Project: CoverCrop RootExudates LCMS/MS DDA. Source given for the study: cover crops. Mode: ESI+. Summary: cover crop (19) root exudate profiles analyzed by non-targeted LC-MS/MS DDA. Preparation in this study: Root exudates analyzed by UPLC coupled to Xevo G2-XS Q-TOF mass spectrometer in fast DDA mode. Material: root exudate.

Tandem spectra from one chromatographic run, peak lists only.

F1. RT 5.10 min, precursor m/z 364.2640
mz 72.0800 h 3
mz 72.0890 h 4
mz 112.1120 h 13
mz 121.0679 h 4
mz 129.1375 h 7
mz 138.0914 h 7
mz 139.0992 h 4
mz 149.1422 h 4
mz 173.1356 h 4
mz 201.1287 h 6
mz 202.1377 h 4
mz 218.1529 h 4
mz 219.1377 h 5
mz 220.1706 h 6
mz 247.1835 h 4
mz 248.1977 h 4
mz 258.1880 h 5
mz 275.2127 h 51
mz 276.1965 h 20
mz 276.2112 h 8
mz 276.2195 h 6
mz 289.2277 h 20
mz 290.2215 h 4
mz 293.2222 h 24
mz 293.2400 h 3
mz 294.2244 h 4
mz 307.1514 h 4
mz 346.2865 h 100
mz 347.1850 h 9
mz 347.2659 h 61
mz 347.2809 h 48
mz 347.3036 h 4
mz 348.2729 h 10
mz 348.2851 h 5

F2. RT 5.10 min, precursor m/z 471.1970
mz 199.1846 h 3
mz 203.0554 h 4
mz 275.0758 h 4
mz 282.1961 h 3
mz 335.0948 h 100
mz 336.0914 h 5
mz 336.1120 h 8
mz 337.1157 h 3
mz 341.1618 h 12
mz 342.1597 h 4
mz 400.2531 h 5
mz 426.1663 h 4
mz 453.2183 h 5
mz 454.3247 h 4

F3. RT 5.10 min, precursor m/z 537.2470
mz 86.1018 h 10
mz 138.0984 h 22
mz 140.0762 h 23
mz 169.1361 h 11
mz 177.0571 h 11
mz 219.0777 h 13
mz 239.1099 h 12
mz 247.1117 h 21
mz 254.1198 h 11
mz 259.2267 h 10
mz 327.0917 h 10
mz 327.2287 h 12
mz 328.7604 h 19
mz 352.2443 h 10
mz 365.2057 h 11
mz 377.1280 h 11
mz 386.1768 h 18
mz 388.2371 h 29
mz 390.2383 h 11
mz 399.1540 h 18
mz 405.2737 h 25
mz 408.2826 h 11
mz 408.2999 h 20
mz 408.7810 h 10
mz 419.2320 h 12
mz 426.1979 h 11
mz 464.8304 h 11
mz 478.2715 h 11
mz 481.0496 h 17
mz 488.1737 h 10
mz 493.2811 h 100
mz 494.2851 h 30
mz 498.7104 h 20
mz 503.2969 h 18
mz 519.2955 h 22
mz 537.2460 h 36

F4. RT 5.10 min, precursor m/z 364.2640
mz 72.0810 h 8
mz 84.0830 h 4
mz 110.0649 h 3
mz 112.1130 h 14
mz 120.0854 h 4
mz 129.1405 h 9
mz 138.0938 h 7
mz 218.1519 h 4
mz 219.1399 h 4
mz 234.1932 h 4
mz 258.1841 h 4
mz 275.2131 h 50
mz 276.1944 h 21
mz 276.2118 h 15
mz 276.2296 h 6
mz 277.2046 h 6
mz 289.2188 h 5
mz 289.2326 h 9
mz 290.2129 h 4
mz 290.2339 h 7
mz 293.2233 h 32
mz 307.1560 h 5
mz 346.2856 h 100
mz 347.1458 h 5
mz 347.1859 h 6
mz 347.2728 h 94
mz 348.2704 h 15
mz 348.2827 h 11
mz 349.6884 h 6

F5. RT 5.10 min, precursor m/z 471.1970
mz 86.0982 h 4
mz 100.1185 h 4
mz 135.0552 h 4
mz 135.0774 h 4
mz 138.0539 h 4
mz 138.1325 h 6
mz 141.0917 h 3
mz 188.0817 h 4
mz 199.1880 h 7
mz 202.0347 h 4
mz 221.1745 h 5
mz 227.1687 h 4
mz 228.1535 h 3
mz 248.0383 h 4
mz 254.1013 h 9
mz 279.1687 h 5
mz 287.1218 h 6
mz 300.1366 h 4
mz 323.1193 h 4
mz 324.1562 h 4
mz 331.1568 h 5
mz 335.0956 h 100
mz 336.0964 h 8
mz 336.1083 h 5
mz 341.1585 h 17
mz 342.1605 h 6
mz 349.0980 h 4
mz 372.1537 h 4
mz 409.2184 h 4
mz 409.2751 h 4
mz 427.1963 h 6
mz 436.3183 h 3
mz 439.2314 h 12
mz 439.2589 h 5
mz 453.2056 h 6
mz 453.2768 h 4

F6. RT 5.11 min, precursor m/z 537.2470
mz 126.1314 h 11
mz 145.1082 h 23
mz 153.0641 h 13
mz 173.1472 h 35
mz 207.0873 h 10
mz 217.0683 h 12
mz 225.0889 h 11
mz 235.1026 h 12
mz 265.1093 h 20
mz 271.0836 h 14
mz 279.2152 h 25
mz 313.1599 h 17
mz 329.1667 h 13
mz 338.2187 h 10
mz 355.2252 h 15
mz 366.1656 h 12
mz 376.2211 h 11
mz 396.1313 h 13
mz 402.0999 h 14
mz 408.7710 h 13
mz 445.6671 h 17
mz 464.8231 h 30
mz 464.8375 h 20
mz 465.3270 h 18
mz 492.1006 h 11
mz 492.1411 h 22
mz 493.2796 h 100
mz 494.2824 h 11
mz 506.1854 h 11
mz 506.2096 h 11
mz 520.1159 h 14
mz 520.2351 h 15
mz 520.3081 h 11
mz 521.3173 h 11
mz 529.7134 h 18
mz 529.8669 h 15

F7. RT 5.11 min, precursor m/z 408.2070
mz 97.0652 h 5
mz 167.0803 h 4
mz 207.0742 h 6
mz 207.1500 h 6
mz 219.1320 h 4
mz 224.0895 h 63
mz 224.1036 h 11
mz 225.1006 h 7
mz 239.1041 h 9
mz 239.1494 h 5
mz 241.1035 h 5
mz 247.1343 h 5
mz 273.1240 h 6
mz 275.1768 h 11
mz 282.1872 h 5
mz 305.1719 h 5
mz 320.1832 h 15
mz 321.0682 h 5
mz 321.2037 h 5
mz 327.0924 h 4
mz 332.2189 h 7
mz 333.2090 h 100
mz 334.2039 h 6
mz 346.2417 h 6
mz 347.1771 h 5
mz 350.1674 h 7
mz 351.2194 h 21
mz 363.1230 h 6
mz 365.0107 h 5
mz 373.1682 h 5
mz 390.2257 h 19
mz 390.2471 h 7
mz 391.0489 h 6
mz 391.1663 h 10
mz 391.1902 h 12
mz 391.2635 h 8

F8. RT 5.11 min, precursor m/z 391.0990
mz 107.0581 h 43
mz 112.1142 h 52
mz 114.1014 h 64
mz 122.1108 h 42
mz 127.1333 h 38
mz 159.9655 h 100
mz 160.9905 h 39
mz 166.1227 h 39
mz 175.1142 h 37
mz 189.0114 h 61
mz 203.1245 h 54
mz 229.0511 h 61
mz 237.1515 h 69
mz 241.0931 h 50
mz 243.1713 h 37
mz 247.0422 h 85
mz 289.0459 h 45
mz 291.1982 h 39
mz 292.1412 h 56
mz 300.2122 h 63
mz 301.1661 h 39
mz 303.1677 h 52
mz 304.0443 h 60
mz 309.1912 h 68
mz 310.1941 h 40
mz 314.6656 h 87
mz 317.2296 h 89
mz 331.1854 h 48
mz 331.2416 h 71
mz 345.1393 h 37
mz 345.1594 h 67
mz 348.2147 h 48
mz 349.0129 h 37
mz 373.1544 h 48
mz 373.1883 h 47
mz 374.2673 h 39

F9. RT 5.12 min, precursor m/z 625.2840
mz 72.0862 h 100
mz 89.0613 h 34
mz 99.9982 h 37
mz 104.1146 h 61
mz 138.0747 h 45
mz 155.0489 h 52
mz 191.0719 h 47
mz 270.1376 h 51
mz 317.2306 h 58
mz 356.1323 h 35
mz 363.1569 h 44
mz 363.2119 h 40
mz 377.1687 h 42
mz 386.0687 h 35
mz 391.1145 h 55
mz 397.0533 h 38
mz 403.1184 h 52
mz 407.2845 h 69
mz 418.1566 h 33
mz 433.1003 h 38
mz 457.2937 h 46
mz 468.1490 h 40
mz 544.2576 h 39
mz 553.2460 h 82
mz 553.9900 h 33
mz 563.3554 h 44
mz 564.2635 h 85
mz 566.7274 h 45
mz 567.2582 h 56
mz 567.3004 h 34
mz 591.1816 h 41
mz 607.3087 h 42
mz 607.3782 h 52
mz 608.1651 h 46
mz 609.2896 h 74
mz 609.4388 h 36

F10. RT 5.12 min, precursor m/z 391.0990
mz 100.1177 h 45
mz 109.0515 h 37
mz 114.0881 h 78
mz 123.0847 h 37
mz 169.0863 h 44
mz 171.1115 h 36
mz 184.1295 h 32
mz 206.1962 h 30
mz 214.1625 h 32
mz 221.0506 h 34
mz 229.1279 h 37
mz 242.1146 h 37
mz 264.1231 h 93
mz 268.0554 h 31
mz 278.2490 h 36
mz 281.0485 h 46
mz 289.1429 h 66
mz 291.1008 h 47
mz 292.0957 h 38
mz 292.1545 h 51
mz 303.1716 h 56
mz 317.2331 h 100
mz 320.1478 h 35
mz 324.1280 h 37
mz 329.0956 h 32
mz 330.2099 h 44
mz 331.2308 h 85
mz 331.2462 h 44
mz 332.1694 h 46
mz 343.1508 h 39
mz 345.2345 h 45
mz 350.1784 h 49
mz 369.1530 h 50
mz 373.1750 h 33
mz 374.2004 h 37
mz 374.2289 h 54

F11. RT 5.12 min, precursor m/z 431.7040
mz 115.0408 h 21
mz 120.0812 h 36
mz 126.0470 h 20
mz 133.1029 h 19
mz 145.1027 h 30
mz 153.1108 h 23
mz 208.1278 h 32
mz 208.1465 h 24
mz 216.0786 h 26
mz 222.1353 h 26
mz 238.1639 h 26
mz 246.0079 h 21
mz 247.1813 h 40
mz 273.1474 h 20
mz 283.1457 h 18
mz 284.2253 h 26
mz 285.1553 h 29
mz 286.1748 h 20
mz 293.2097 h 44
mz 293.2247 h 27
mz 294.1540 h 74
mz 300.6912 h 19
mz 312.0432 h 19
mz 334.6974 h 57
mz 371.1759 h 22
mz 373.2018 h 24
mz 374.6805 h 35
mz 391.1738 h 21
mz 395.2137 h 38
mz 395.2371 h 32
mz 396.2806 h 21
mz 403.0944 h 29
mz 414.2441 h 45
mz 415.7133 h 80
mz 415.7293 h 71
mz 416.2220 h 100

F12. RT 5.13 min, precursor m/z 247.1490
mz 96.0796 h 11
mz 96.0885 h 3
mz 107.0798 h 3
mz 123.0924 h 42
mz 131.0862 h 3
mz 132.0801 h 7
mz 143.0912 h 3
mz 147.0931 h 39
mz 148.0991 h 4
mz 165.1037 h 100
mz 166.1074 h 5
mz 191.0779 h 5

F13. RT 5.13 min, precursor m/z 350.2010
mz 95.0923 h 26
mz 100.1142 h 25
mz 105.0687 h 63
mz 121.0659 h 38
mz 121.1051 h 46
mz 131.0858 h 33
mz 133.1062 h 98
mz 145.1074 h 40
mz 147.1184 h 35
mz 149.0244 h 44
mz 149.0792 h 34
mz 149.1004 h 71
mz 149.1053 h 26
mz 159.1182 h 32
mz 162.0938 h 31
mz 163.0820 h 43
mz 166.1633 h 31
mz 171.1169 h 26
mz 173.1255 h 45
mz 184.0710 h 33
mz 185.1362 h 43
mz 189.0945 h 26
mz 195.1109 h 29
mz 197.1393 h 30
mz 204.9849 h 100
mz 205.1455 h 38
mz 221.1232 h 33
mz 222.1786 h 29
mz 251.1365 h 43
mz 263.1675 h 26
mz 289.1328 h 26
mz 289.1806 h 27
mz 304.1741 h 31
mz 308.0800 h 30
mz 332.2031 h 49
mz 333.1691 h 29

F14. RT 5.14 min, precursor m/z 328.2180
mz 79.0567 h 21
mz 81.0739 h 30
mz 81.0779 h 11
mz 91.0549 h 30
mz 93.0738 h 14
mz 95.0921 h 11
mz 97.0665 h 10
mz 105.0712 h 10
mz 109.0605 h 14
mz 109.1098 h 16
mz 133.1002 h 11
mz 133.1105 h 12
mz 135.0855 h 12
mz 136.1119 h 11
mz 145.0316 h 14
mz 149.0981 h 11
mz 149.1312 h 15
mz 166.1329 h 13
mz 168.1366 h 15
mz 168.1441 h 15
mz 169.1051 h 15
mz 169.1474 h 16
mz 172.0766 h 12
mz 173.0253 h 18
mz 177.0591 h 13
mz 186.1507 h 13
mz 194.1584 h 11
mz 204.1543 h 10
mz 204.9808 h 100
mz 204.9907 h 35
mz 222.1495 h 14
mz 264.2423 h 15
mz 292.2266 h 43
mz 301.1516 h 12
mz 310.2509 h 24
mz 310.2695 h 13

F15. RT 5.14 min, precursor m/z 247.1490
mz 81.0717 h 11
mz 83.0511 h 12
mz 93.0558 h 6
mz 105.0659 h 7
mz 105.0740 h 10
mz 107.0527 h 6
mz 107.0859 h 8
mz 108.0418 h 6
mz 115.0628 h 6
mz 120.0582 h 6
mz 120.0794 h 5
mz 123.0939 h 66
mz 123.1040 h 11
mz 124.0988 h 5
mz 131.0860 h 19
mz 132.0805 h 6
mz 134.0313 h 6
mz 145.0991 h 6
mz 147.0914 h 54
mz 148.0738 h 6
mz 148.0989 h 14
mz 149.0938 h 8
mz 159.1146 h 9
mz 161.0267 h 5
mz 165.1035 h 100
mz 166.0964 h 5
mz 166.1040 h 8
mz 166.1174 h 6
mz 169.0777 h 6
mz 174.0961 h 5
mz 176.0865 h 7
mz 188.1087 h 11
mz 192.0644 h 6
mz 205.1878 h 7
mz 217.1438 h 6
mz 232.1177 h 8

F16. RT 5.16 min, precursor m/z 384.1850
mz 77.0399 h 5
mz 86.0972 h 14
mz 104.1087 h 68
mz 114.0935 h 5
mz 124.9999 h 8
mz 127.1136 h 3
mz 133.1090 h 5
mz 135.0451 h 4
mz 154.0661 h 4
mz 155.1412 h 3
mz 166.0665 h 6
mz 184.0729 h 100
mz 184.0852 h 20
mz 201.1421 h 4
mz 201.1517 h 6
mz 202.1492 h 4
mz 212.1807 h 3
mz 221.9612 h 4
mz 264.2035 h 4
mz 283.1340 h 6
mz 292.2351 h 3
mz 304.1540 h 3
mz 366.2043 h 7
mz 366.2321 h 4

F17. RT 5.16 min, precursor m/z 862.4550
mz 519.3544 h 4
mz 602.2828 h 3
mz 709.6957 h 4
mz 718.3482 h 5
mz 749.7977 h 5
mz 789.5892 h 4
mz 809.3181 h 4
mz 830.4330 h 100
mz 831.4252 h 30
mz 831.4515 h 38
mz 841.9227 h 4
mz 844.2731 h 3
mz 862.4518 h 55

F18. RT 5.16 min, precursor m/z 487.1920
mz 97.0701 h 10
mz 97.0803 h 12
mz 101.0649 h 10
mz 181.1049 h 10
mz 214.0603 h 15
mz 220.1284 h 10
mz 223.1418 h 10
mz 238.1122 h 15
mz 256.0664 h 12
mz 256.1141 h 16
mz 266.1731 h 13
mz 278.1629 h 11
mz 309.1126 h 10
mz 322.1224 h 15
mz 322.1490 h 13
mz 325.1551 h 23
mz 336.1434 h 10
mz 342.2429 h 11
mz 342.8377 h 11
mz 357.2561 h 11
mz 365.0855 h 11
mz 368.6619 h 9
mz 369.2998 h 10
mz 415.0622 h 10
mz 425.2269 h 10
mz 434.3220 h 10
mz 437.7559 h 12
mz 443.2241 h 100
mz 443.2955 h 15
mz 444.2080 h 10
mz 452.2079 h 10
mz 461.1809 h 10
mz 468.3434 h 16
mz 469.2248 h 10
mz 469.2544 h 19
mz 470.2129 h 12

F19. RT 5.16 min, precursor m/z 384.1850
mz 86.0974 h 11
mz 104.1069 h 55
mz 125.0017 h 7
mz 146.0628 h 3
mz 161.0599 h 4
mz 184.0739 h 100
mz 185.0773 h 4
mz 189.0287 h 3
mz 201.1527 h 7
mz 257.0982 h 3
mz 324.6773 h 3
mz 367.2058 h 4

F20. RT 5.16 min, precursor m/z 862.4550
mz 370.1619 h 5
mz 619.3170 h 3
mz 634.6453 h 3
mz 818.1953 h 4
mz 830.4357 h 100
mz 831.4399 h 45
mz 854.3372 h 3
mz 854.7159 h 4
mz 862.4526 h 32

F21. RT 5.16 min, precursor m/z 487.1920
mz 112.0975 h 46
mz 114.0863 h 33
mz 181.1187 h 45
mz 198.1131 h 40
mz 211.1543 h 39
mz 215.1123 h 47
mz 224.0476 h 40
mz 226.1500 h 36
mz 239.0820 h 47
mz 240.2021 h 54
mz 245.1663 h 35
mz 252.2202 h 36
mz 273.0981 h 77
mz 275.0410 h 36
mz 281.0459 h 33
mz 286.7514 h 33
mz 291.1889 h 45
mz 297.1635 h 78
mz 311.0553 h 57
mz 324.1761 h 33
mz 333.0789 h 39
mz 336.0635 h 41
mz 342.1394 h 59
mz 367.1008 h 54
mz 369.7921 h 39
mz 386.2284 h 35
mz 404.2650 h 35
mz 405.2433 h 37
mz 418.1468 h 35
mz 432.1451 h 56
mz 441.1596 h 33
mz 443.1526 h 50
mz 443.1810 h 39
mz 443.2182 h 100
mz 443.2366 h 64
mz 469.3034 h 35

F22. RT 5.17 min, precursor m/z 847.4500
mz 185.1051 h 2
mz 189.1667 h 2
mz 223.1167 h 2
mz 256.1472 h 3
mz 270.1474 h 2
mz 347.1016 h 2
mz 362.1498 h 2
mz 399.1906 h 2
mz 402.1693 h 2
mz 403.1725 h 2
mz 529.0864 h 2
mz 544.0639 h 2
mz 571.2953 h 3
mz 593.2182 h 3
mz 605.1505 h 2
mz 618.1868 h 4
mz 622.1826 h 2
mz 655.5996 h 4
mz 671.3322 h 3
mz 683.3181 h 2
mz 733.3561 h 2
mz 743.4142 h 2
mz 785.3673 h 2
mz 801.2349 h 2
mz 807.3444 h 2
mz 817.3595 h 2
mz 818.6990 h 3
mz 820.8077 h 2
mz 825.2427 h 2
mz 830.3560 h 2
mz 838.9190 h 2
mz 839.8906 h 2
mz 841.3687 h 2
mz 847.4521 h 100

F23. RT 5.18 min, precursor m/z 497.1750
mz 95.0882 h 34
mz 125.0389 h 35
mz 159.0764 h 46
mz 166.0952 h 52
mz 167.0919 h 39
mz 182.0773 h 33
mz 184.0798 h 41
mz 211.1426 h 34
mz 217.1315 h 46
mz 219.0408 h 51
mz 225.1624 h 34
mz 249.1667 h 34
mz 271.1178 h 46
mz 273.1338 h 79
mz 286.1353 h 33
mz 290.1797 h 40
mz 291.1996 h 45
mz 323.1869 h 40
mz 328.1591 h 70
mz 331.1832 h 41
mz 331.2062 h 34
mz 332.2087 h 100
mz 356.2151 h 43
mz 372.1705 h 34
mz 380.6864 h 38
mz 391.1511 h 31
mz 407.2571 h 32
mz 408.1849 h 42
mz 420.2317 h 38
mz 433.1122 h 36
mz 452.1812 h 41
mz 461.2857 h 42
mz 472.2299 h 57
mz 479.1804 h 33
mz 479.2201 h 66
mz 479.3239 h 66

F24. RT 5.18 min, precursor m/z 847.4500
mz 197.0508 h 8
mz 214.1402 h 5
mz 270.1379 h 6
mz 317.1995 h 5
mz 321.2047 h 5
mz 322.0928 h 11
mz 346.1755 h 16
mz 465.1403 h 9
mz 489.1405 h 7
mz 492.3625 h 12
mz 523.0094 h 5
mz 570.8093 h 6
mz 623.2505 h 5
mz 624.3192 h 6
mz 624.7921 h 6
mz 639.6550 h 6
mz 672.7396 h 5
mz 673.2141 h 8
mz 679.2126 h 12
mz 727.6055 h 6
mz 754.3550 h 9
mz 758.0421 h 6
mz 759.0669 h 5
mz 786.2261 h 8
mz 792.7609 h 6
mz 813.4200 h 8
mz 814.3848 h 8
mz 830.3144 h 11
mz 830.4218 h 7
mz 831.4750 h 5
mz 834.0999 h 6
mz 835.2358 h 5
mz 835.4114 h 10
mz 843.3872 h 14
mz 845.5003 h 6
mz 847.4476 h 100

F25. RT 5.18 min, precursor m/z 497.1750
mz 86.0973 h 47
mz 93.0691 h 40
mz 120.0872 h 43
mz 126.0976 h 35
mz 128.0731 h 58
mz 149.0314 h 43
mz 168.0688 h 35
mz 179.1061 h 35
mz 205.0872 h 100
mz 207.0821 h 58
mz 230.0860 h 40
mz 268.1597 h 36
mz 273.1728 h 52
mz 279.1444 h 43
mz 285.1399 h 37
mz 312.1800 h 35
mz 315.1391 h 62
mz 345.1006 h 41
mz 358.2301 h 41
mz 365.1222 h 35
mz 382.2279 h 47
mz 384.2177 h 44
mz 387.1041 h 38
mz 420.2337 h 60
mz 424.2590 h 46
mz 435.2092 h 36
mz 435.2807 h 45
mz 437.0621 h 79
mz 437.2461 h 50
mz 438.2109 h 37
mz 439.0665 h 59
mz 439.1317 h 57
mz 453.2103 h 50
mz 466.3055 h 35
mz 479.1591 h 57
mz 480.2678 h 76

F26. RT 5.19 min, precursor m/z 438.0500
mz 100.0801 h 8
mz 100.1226 h 7
mz 109.1011 h 10
mz 112.1129 h 5
mz 149.0220 h 6
mz 161.0962 h 4
mz 162.0939 h 5
mz 163.1204 h 4
mz 184.0977 h 100
mz 186.1014 h 5
mz 197.1664 h 7
mz 204.0681 h 9
mz 208.0747 h 5
mz 217.1301 h 5
mz 223.1367 h 7
mz 234.1472 h 7
mz 238.1045 h 5
mz 243.1370 h 7
mz 282.2172 h 8
mz 302.1899 h 7
mz 311.1820 h 5
mz 319.1420 h 9
mz 320.6855 h 7
mz 331.1626 h 8
mz 333.2723 h 5
mz 338.1972 h 20
mz 339.2033 h 5
mz 350.2743 h 5
mz 356.2062 h 12
mz 367.2074 h 11
mz 381.1615 h 9
mz 403.2562 h 5
mz 421.1839 h 6
mz 421.2224 h 5
mz 421.2748 h 5
mz 422.2115 h 5

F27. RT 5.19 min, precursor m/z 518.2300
mz 114.0954 h 14
mz 128.1106 h 9
mz 163.1277 h 12
mz 176.0402 h 9
mz 179.0436 h 10
mz 191.0481 h 10
mz 202.1314 h 11
mz 211.1150 h 11
mz 211.1245 h 9
mz 231.0529 h 14
mz 231.1339 h 9
mz 247.1890 h 9
mz 253.1050 h 11
mz 267.0735 h 22
mz 268.2116 h 13
mz 283.0567 h 12
mz 286.0265 h 10
mz 293.1431 h 8
mz 296.1010 h 11
mz 315.1392 h 19
mz 322.1093 h 10
mz 338.2436 h 9
mz 366.1835 h 21
mz 371.2028 h 100
mz 372.2037 h 9
mz 381.1400 h 25
mz 402.0726 h 9
mz 439.2326 h 14
mz 443.2114 h 14
mz 446.3267 h 16
mz 473.2325 h 10
mz 495.1233 h 10
mz 500.0930 h 10
mz 500.1455 h 12
mz 500.1852 h 10
mz 501.2510 h 21

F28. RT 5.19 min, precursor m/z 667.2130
mz 147.0745 h 14
mz 153.1141 h 15
mz 169.1401 h 13
mz 179.0299 h 16
mz 203.0384 h 15
mz 203.1607 h 14
mz 205.0827 h 21
mz 205.0949 h 60
mz 233.0434 h 14
mz 280.2541 h 18
mz 281.0711 h 18
mz 299.0689 h 36
mz 299.0807 h 100
mz 314.0562 h 13
mz 327.1971 h 14
mz 372.0981 h 15
mz 383.1826 h 20
mz 391.1184 h 13
mz 403.1020 h 14
mz 406.2290 h 20
mz 435.2129 h 19
mz 445.1410 h 17
mz 461.1720 h 22
mz 475.2307 h 13
mz 483.9321 h 13
mz 487.1488 h 73
mz 487.1716 h 95
mz 488.1715 h 40
mz 538.2805 h 13
mz 623.2790 h 16
mz 627.3998 h 13
mz 635.2945 h 22
mz 636.3178 h 34
mz 649.3023 h 16
mz 667.2047 h 33

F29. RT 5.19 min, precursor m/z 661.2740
mz 164.0692 h 6
mz 182.0806 h 12
mz 204.0670 h 44
mz 206.0802 h 3
mz 261.1489 h 5
mz 287.1426 h 3
mz 299.1375 h 7
mz 303.1299 h 3
mz 325.1194 h 100
mz 326.1263 h 8
mz 343.1302 h 4
mz 357.1459 h 35
mz 357.1699 h 3
mz 358.1430 h 6
mz 464.1794 h 7
mz 464.2151 h 5
mz 476.1858 h 5
mz 478.1963 h 3
mz 496.2105 h 5
mz 508.2184 h 4
mz 629.2625 h 24
mz 630.2751 h 10
mz 643.2838 h 4
mz 652.8240 h 4

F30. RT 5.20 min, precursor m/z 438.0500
mz 98.0271 h 5
mz 137.0628 h 7
mz 138.0926 h 6
mz 145.1060 h 5
mz 149.0407 h 5
mz 155.1194 h 5
mz 157.0570 h 10
mz 157.1018 h 5
mz 160.1215 h 5
mz 165.0842 h 5
mz 166.0887 h 6
mz 167.0732 h 6
mz 184.0990 h 100
mz 185.1148 h 5
mz 204.0696 h 5
mz 211.1541 h 6
mz 239.0814 h 6
mz 247.0895 h 5
mz 261.1465 h 6
mz 263.1609 h 5
mz 267.0675 h 7
mz 293.1538 h 5
mz 310.2061 h 7
mz 319.1327 h 9
mz 320.1939 h 7
mz 321.1407 h 5
mz 321.1751 h 6
mz 337.1791 h 5
mz 338.1811 h 5
mz 338.1996 h 15
mz 342.1882 h 5
mz 356.1611 h 5
mz 377.1988 h 6
mz 381.1804 h 7
mz 420.2304 h 6
mz 421.3586 h 6

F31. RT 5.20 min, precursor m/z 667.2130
mz 134.0856 h 25
mz 134.0941 h 28
mz 147.0446 h 38
mz 177.1142 h 27
mz 205.0873 h 38
mz 205.1019 h 27
mz 214.1251 h 40
mz 219.1575 h 40
mz 244.1639 h 27
mz 281.0628 h 25
mz 298.1824 h 27
mz 299.0785 h 46
mz 303.1795 h 32
mz 336.1309 h 26
mz 367.1371 h 40
mz 412.2222 h 28
mz 444.1603 h 28
mz 487.1645 h 97
mz 488.1647 h 49
mz 531.2419 h 39
mz 546.3009 h 46
mz 581.0627 h 26
mz 590.2441 h 28
mz 592.3045 h 37
mz 609.2853 h 27
mz 613.3665 h 26
mz 626.3216 h 28
mz 635.2993 h 100
mz 635.3197 h 28
mz 636.3018 h 26
mz 646.4869 h 30
mz 648.8698 h 51
mz 649.3282 h 77
mz 650.1570 h 25
mz 658.7171 h 58
mz 667.2069 h 52

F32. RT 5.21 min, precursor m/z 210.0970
mz 91.0556 h 3
mz 180.0813 h 5
mz 194.0963 h 17
mz 194.1054 h 7
mz 195.1038 h 100
mz 196.1109 h 15
mz 208.1094 h 4

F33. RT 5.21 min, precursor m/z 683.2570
mz 198.1052 h 4
mz 204.0601 h 20
mz 204.0695 h 19
mz 205.0635 h 4
mz 205.0742 h 4
mz 325.1064 h 4
mz 327.1337 h 100
mz 328.1302 h 5
mz 328.1472 h 5
mz 368.2910 h 7
mz 380.1354 h 54
mz 381.1248 h 3
mz 381.1376 h 8
mz 381.1533 h 3
mz 386.2728 h 4
mz 468.3346 h 3
mz 477.7993 h 5
mz 502.2089 h 6
mz 547.9561 h 5
mz 586.3428 h 4
mz 642.3198 h 3
mz 647.4142 h 5
mz 651.2453 h 55
mz 652.2322 h 4
mz 652.2595 h 8
mz 652.2804 h 8
mz 653.2540 h 4
mz 659.3019 h 4
mz 660.8510 h 5
mz 665.3090 h 3
mz 666.2865 h 3
mz 675.7352 h 4

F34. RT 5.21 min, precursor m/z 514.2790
mz 101.0988 h 4
mz 142.1243 h 5
mz 151.1225 h 4
mz 173.1236 h 5
mz 175.0718 h 4
mz 182.1286 h 4
mz 190.1208 h 5
mz 190.1308 h 5
mz 206.0398 h 4
mz 208.1325 h 9
mz 208.1438 h 4
mz 251.0904 h 5
mz 257.2806 h 4
mz 290.1815 h 4
mz 299.2139 h 4
mz 300.0998 h 7
mz 322.2619 h 9
mz 335.0965 h 6
mz 353.1800 h 4
mz 399.7943 h 5
mz 416.2048 h 4
mz 436.1710 h 6
mz 452.2817 h 4
mz 460.2631 h 19
mz 460.2853 h 4
mz 461.2643 h 5
mz 478.1676 h 5
mz 478.2755 h 14
mz 478.2904 h 24
mz 496.2944 h 100
mz 496.3490 h 4
mz 497.1319 h 5
mz 497.1752 h 6
mz 497.2311 h 4
mz 497.2859 h 6
mz 497.3093 h 17

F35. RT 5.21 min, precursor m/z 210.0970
mz 127.0562 h 4
mz 167.0760 h 5
mz 180.0829 h 8
mz 182.1008 h 3
mz 183.0883 h 4
mz 193.0935 h 3
mz 194.0967 h 17
mz 195.1053 h 100
mz 196.1137 h 10
mz 208.1157 h 7

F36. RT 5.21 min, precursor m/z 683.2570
mz 204.0645 h 42
mz 215.1477 h 3
mz 287.1025 h 4
mz 327.1305 h 100
mz 328.1348 h 7
mz 328.1539 h 4
mz 380.1365 h 52
mz 381.1290 h 5
mz 381.1411 h 3
mz 382.2611 h 3
mz 398.9656 h 5
mz 474.1622 h 4
mz 475.1709 h 3
mz 502.2029 h 7
mz 515.1703 h 4
mz 516.4255 h 4
mz 640.3441 h 4
mz 647.3710 h 3
mz 651.2393 h 51
mz 651.2620 h 19
mz 652.2401 h 10
mz 652.2636 h 9
mz 652.3862 h 3
mz 668.4523 h 6

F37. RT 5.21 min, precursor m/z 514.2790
mz 108.0513 h 6
mz 108.0785 h 6
mz 108.0854 h 13
mz 110.1022 h 7
mz 120.0551 h 6
mz 149.0361 h 8
mz 186.0883 h 5
mz 190.1288 h 14
mz 194.0738 h 7
mz 200.1321 h 7
mz 208.1340 h 9
mz 209.1411 h 6
mz 210.1343 h 7
mz 216.1461 h 6
mz 217.1169 h 6
mz 235.1360 h 8
mz 244.1693 h 6
mz 280.1094 h 6
mz 308.0787 h 6
mz 367.2036 h 11
mz 369.1806 h 11
mz 411.1976 h 8
mz 415.2529 h 6
mz 429.2537 h 7
mz 431.2947 h 6
mz 443.0978 h 7
mz 455.3047 h 6
mz 460.2818 h 7
mz 465.2428 h 6
mz 471.2934 h 13
mz 478.2825 h 37
mz 479.2884 h 8
mz 496.2925 h 100
mz 497.1441 h 6
mz 497.2966 h 17
mz 514.2849 h 40

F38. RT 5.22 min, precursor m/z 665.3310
mz 87.0431 h 31
mz 89.0624 h 43
mz 133.0873 h 100
mz 147.1101 h 47
mz 185.1706 h 29
mz 213.1648 h 52
mz 263.1667 h 36
mz 282.1537 h 29
mz 288.0267 h 29
mz 294.1145 h 38
mz 308.1859 h 33
mz 321.1068 h 29
mz 330.1219 h 33
mz 383.1713 h 40
mz 423.2411 h 28
mz 439.1332 h 34
mz 442.1993 h 30
mz 461.1472 h 31
mz 480.2406 h 34
mz 490.2150 h 29
mz 515.2645 h 36
mz 552.2773 h 31
mz 553.3456 h 29
mz 569.3792 h 34
mz 605.2429 h 40
mz 627.3828 h 34
mz 629.3521 h 47
mz 636.1417 h 30
mz 643.0836 h 74
mz 647.3177 h 39
mz 648.2928 h 39
mz 648.3177 h 46
mz 655.9751 h 33

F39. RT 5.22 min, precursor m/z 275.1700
mz 67.0557 h 6
mz 69.0722 h 8
mz 79.0551 h 16
mz 91.0532 h 39
mz 92.0604 h 5
mz 104.0657 h 6
mz 105.0717 h 100
mz 111.0544 h 14
mz 111.0622 h 10
mz 117.0660 h 7
mz 119.0811 h 18
mz 119.0892 h 37
mz 119.0981 h 7
mz 121.1070 h 11
mz 129.0696 h 5
mz 131.0855 h 11
mz 132.0953 h 8
mz 133.1001 h 26
mz 133.1145 h 16
mz 134.1070 h 7
mz 135.1280 h 6
mz 143.0904 h 8
mz 145.0985 h 11
mz 145.1055 h 14
mz 146.1079 h 8
mz 147.1161 h 19
mz 147.1301 h 7
mz 148.1095 h 8
mz 155.0883 h 6
mz 159.1185 h 13
mz 161.1037 h 6
mz 161.1359 h 6
mz 169.0862 h 7
mz 175.1257 h 9
mz 177.0219 h 7
mz 203.1462 h 5

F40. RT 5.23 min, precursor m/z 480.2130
mz 95.0852 h 5
mz 104.1074 h 18
mz 111.0459 h 5
mz 126.0545 h 7
mz 138.0730 h 5
mz 180.0389 h 6
mz 184.0741 h 100
mz 189.0451 h 5
mz 201.1689 h 8
mz 207.0621 h 5
mz 222.1475 h 5
mz 225.1177 h 7
mz 252.1174 h 5
mz 266.1230 h 5
mz 267.1203 h 6
mz 273.1848 h 8
mz 329.1825 h 6
mz 351.7389 h 17
mz 352.2593 h 10
mz 359.1296 h 6
mz 376.1956 h 5
mz 377.2070 h 7
mz 383.7318 h 5
mz 384.2143 h 7
mz 392.2060 h 7
mz 402.2703 h 7
mz 414.2025 h 16
mz 419.2446 h 7
mz 423.1915 h 7
mz 425.1727 h 5
mz 436.2226 h 5
mz 436.7212 h 8
mz 458.7401 h 13
mz 462.2362 h 12
mz 463.2333 h 5
mz 463.2805 h 8
